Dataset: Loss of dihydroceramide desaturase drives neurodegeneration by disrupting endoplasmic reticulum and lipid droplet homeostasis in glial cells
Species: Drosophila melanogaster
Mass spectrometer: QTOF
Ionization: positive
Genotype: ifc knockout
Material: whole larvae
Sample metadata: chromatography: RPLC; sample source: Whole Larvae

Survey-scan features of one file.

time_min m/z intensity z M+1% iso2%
13.30 935.644 1.4e3 1 50 -
13.32 819.437 1.3e3 - - -
13.33 798.512 7.1e3 1 45 13
13.33 784.933 2.1e3 1 40 -
13.34 781.486 7.9e3 1 52 19
13.34 825.449 3.7e3 1 50 -
13.34 726.514 1.5e3 1 36 -
13.35 714.506 5.0e3 - - -
13.37 715.509 2.2e3 - - -
13.37 642.436 1.9e3 - - -
13.37 785.436 1.4e3 - - -
13.38 760.512 1.6e3 - - -
13.40 230.248 1.4e3 - - -
13.40 834.448 1.4e3 - - -
13.40 860.463 1.3e3 1 58 -
13.41 714.447 4.4e3 1 47 21
13.41 740.463 3.9e3 1 44 27
13.41 766.461 2.9e3 1 51 -
13.41 734.546 1.6e3 1 57 -
13.42 783.451 1.6e3 1 49 -
13.43 778.537 2.2e3 1 57 -
13.43 792.476 2.1e3 - - -
13.50 706.465 3.0e3 1 47 -
13.50 140.143 1.4e3 - - -
13.51 441.298 6.7e3 - - -
13.51 123.091 2.4e3 - - -
13.52 477.359 3.3e3 - - -
13.53 493.341 1.9e3 - - -
13.55 506.420 3.1e3 - - -
13.55 463.353 1.6e3 - - -
13.56 686.473 3.7e3 1 42 -
13.57 419.316 8.3e3 - - -
13.57 845.453 3.6e3 1 45 21
13.57 919.452 1.8e3 1 51 -
13.58 607.481 4.7e3 1 41 -
13.58 520.436 4.3e3 - - -
13.58 913.436 1.3e3 - - -
13.59 851.465 8.2e3 1 46 16
13.59 762.504 2.1e3 1 42 -
13.59 908.622 1.9e3 1 64 -
13.59 1027.428 1.9e3 1 56 -
13.59 1005.445 1.5e3 1 53 -
13.59 740.522 8.8e3 1 49 13
13.59 1049.409 1.5e3 1 58 -
13.60 420.321 2.8e3 - - -
13.60 912.478 1.5e3 - - -
13.62 760.562 5.7e3 - - -
13.63 656.426 2.1e3 1 44 -
13.63 512.467 1.4e3 - - -
13.63 831.607 1.3e3 - - -
13.64 809.467 2.5e3 1 56 -
13.64 761.564 2.7e3 - - -
13.64 860.463 2.4e3 1 47 -
13.65 724.991 1.3e3 - - -
13.66 792.476 4.3e3 1 47 -
13.66 782.448 2.0e3 1 48 34
13.66 900.452 1.8e3 1 52 -
13.74 732.481 7.8e3 1 46 -
13.75 754.463 2.5e3 1 46 -
13.76 509.324 1.4e3 - - -
13.77 131.112 3.3e3 - - -
13.78 457.272 2.6e3 - - -
13.79 521.455 5.9e3 1 36 -
13.79 693.519 1.3e3 - - -
13.79 712.489 5.2e3 - - -
13.79 710.496 2.4e3 1 59 -
13.79 715.452 1.6e3 1 54 -
13.80 456.441 3.4e3 1 33 -
13.82 478.423 4.2e3 1 35 -
13.82 713.492 2.2e3 - - -
13.84 138.092 2.3e3 - - -
13.84 127.074 1.3e3 - - -
13.84 442.302 2.1e3 - - -
13.85 660.460 6.6e3 1 44 -
13.86 682.442 1.6e3 1 37 -
13.88 818.492 1.4e3 - - -
13.89 656.426 3.2e3 - - -
13.89 766.478 2.6e3 1 43 29
13.90 493.350 1.8e3 - - -
13.90 582.544 1.3e3 1 61 -
13.91 595.411 2.1e3 1 38 -
13.91 463.364 1.5e3 - - -
13.92 498.415 4.5e3 1 38 -
13.92 934.637 1.9e3 1 55 -
13.93 877.481 7.5e3 1 46 -
13.93 871.468 2.8e3 1 55 30
13.93 786.578 2.2e3 1 48 -
13.93 1053.443 1.6e3 1 54 -
13.93 283.227 1.4e3 - - -
13.94 488.394 2.2e3 - - -
13.94 507.424 1.4e3 - - -
13.94 945.468 1.7e3 1 54 -
13.96 766.536 2.6e3 1 50 -
13.97 668.508 1.6e3 - - -
14.00 622.444 1.6e3 - - -
14.02 741.467 5.4e3 1 39 17
14.03 719.486 3.0e3 1 46 -
14.03 763.450 1.9e3 1 51 -
14.04 266.244 1.3e3 - - -
14.07 118.123 2.5e3 - - -
